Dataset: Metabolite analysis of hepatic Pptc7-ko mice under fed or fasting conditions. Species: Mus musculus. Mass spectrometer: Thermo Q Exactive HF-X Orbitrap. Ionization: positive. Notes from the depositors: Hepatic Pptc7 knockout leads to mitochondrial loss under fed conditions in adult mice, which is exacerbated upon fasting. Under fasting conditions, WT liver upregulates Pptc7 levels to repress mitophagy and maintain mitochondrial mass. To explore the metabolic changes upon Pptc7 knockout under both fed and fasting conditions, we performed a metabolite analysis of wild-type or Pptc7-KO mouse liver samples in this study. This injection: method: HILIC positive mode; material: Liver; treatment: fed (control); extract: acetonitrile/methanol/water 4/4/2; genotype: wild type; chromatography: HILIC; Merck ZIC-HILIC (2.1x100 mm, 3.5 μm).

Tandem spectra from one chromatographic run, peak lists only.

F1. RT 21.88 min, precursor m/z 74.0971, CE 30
74.0971:100 56.0502:35 57.0342:17 57.0455:16 70.0658:2 59.0737:2

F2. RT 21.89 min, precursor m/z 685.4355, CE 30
685.4359:100 670.4110:1

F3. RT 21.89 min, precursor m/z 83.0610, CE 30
83.0610:100 56.0502:4 55.0550:1

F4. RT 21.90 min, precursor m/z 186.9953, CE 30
104.9928:100

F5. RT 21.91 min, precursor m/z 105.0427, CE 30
61.0848:100 60.0815:70 103.0733:55 100.8623:53

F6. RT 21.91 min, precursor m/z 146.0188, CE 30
57.0342:100 142.8637:92

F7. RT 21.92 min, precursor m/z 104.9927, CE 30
61.0849:100 60.0814:53 74.0570:32 79.0054:31

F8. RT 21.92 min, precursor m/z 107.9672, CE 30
81.0453:100 80.0500:68 107.9672:55 54.9241:48 87.0002:48 55.9699:44

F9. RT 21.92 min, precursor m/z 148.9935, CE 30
121.0286:100 65.0394:35 111.1331:24 58.9964:24

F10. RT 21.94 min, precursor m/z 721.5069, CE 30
59.0612:100

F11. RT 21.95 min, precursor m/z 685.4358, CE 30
685.4360:100 670.4132:1

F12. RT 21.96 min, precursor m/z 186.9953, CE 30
104.9928:100

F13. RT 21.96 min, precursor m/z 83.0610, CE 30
83.0610:100 56.0502:4 55.0550:1

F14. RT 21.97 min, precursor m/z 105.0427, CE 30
61.0848:100 60.0815:56 91.8965:37 55.9129:36 86.9647:36 90.0891:34

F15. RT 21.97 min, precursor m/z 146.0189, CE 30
116.1549:100 77.0958:90

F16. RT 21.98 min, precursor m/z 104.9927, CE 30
61.0849:100 60.0814:69 74.9511:56

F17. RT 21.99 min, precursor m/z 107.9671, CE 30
81.0453:100 80.0500:65 56.9622:36

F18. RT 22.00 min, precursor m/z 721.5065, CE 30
59.0611:100

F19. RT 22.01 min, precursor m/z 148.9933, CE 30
121.0286:100 96.8580:27 121.0394:26 105.1179:24

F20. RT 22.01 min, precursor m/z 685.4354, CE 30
685.4359:100

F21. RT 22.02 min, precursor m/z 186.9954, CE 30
104.9928:100

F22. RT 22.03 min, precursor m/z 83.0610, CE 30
83.0610:100 56.0502:4 55.0550:1

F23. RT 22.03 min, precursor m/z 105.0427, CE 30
61.0848:100 60.0814:82 103.0539:34

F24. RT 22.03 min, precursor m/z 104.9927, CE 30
61.0849:100 60.0815:69 89.0074:40

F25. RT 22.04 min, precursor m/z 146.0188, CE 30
97.0763:100 78.9041:89

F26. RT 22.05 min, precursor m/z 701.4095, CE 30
701.4189:100 311.7940:11 409.1437:11 257.7929:10 667.4015:10 199.8614:10 645.3613:9 215.9201:9 114.0627:9 113.0106:9 87.0107:9 101.1136:8 137.0148:8 90.9882:8

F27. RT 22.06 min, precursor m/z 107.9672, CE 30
107.9673:100 81.0452:86 93.0579:63 82.9765:47

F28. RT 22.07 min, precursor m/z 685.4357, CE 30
685.4359:100 670.4125:1

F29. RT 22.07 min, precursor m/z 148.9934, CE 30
121.0286:100 107.9674:69

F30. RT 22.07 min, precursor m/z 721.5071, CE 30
59.0612:100
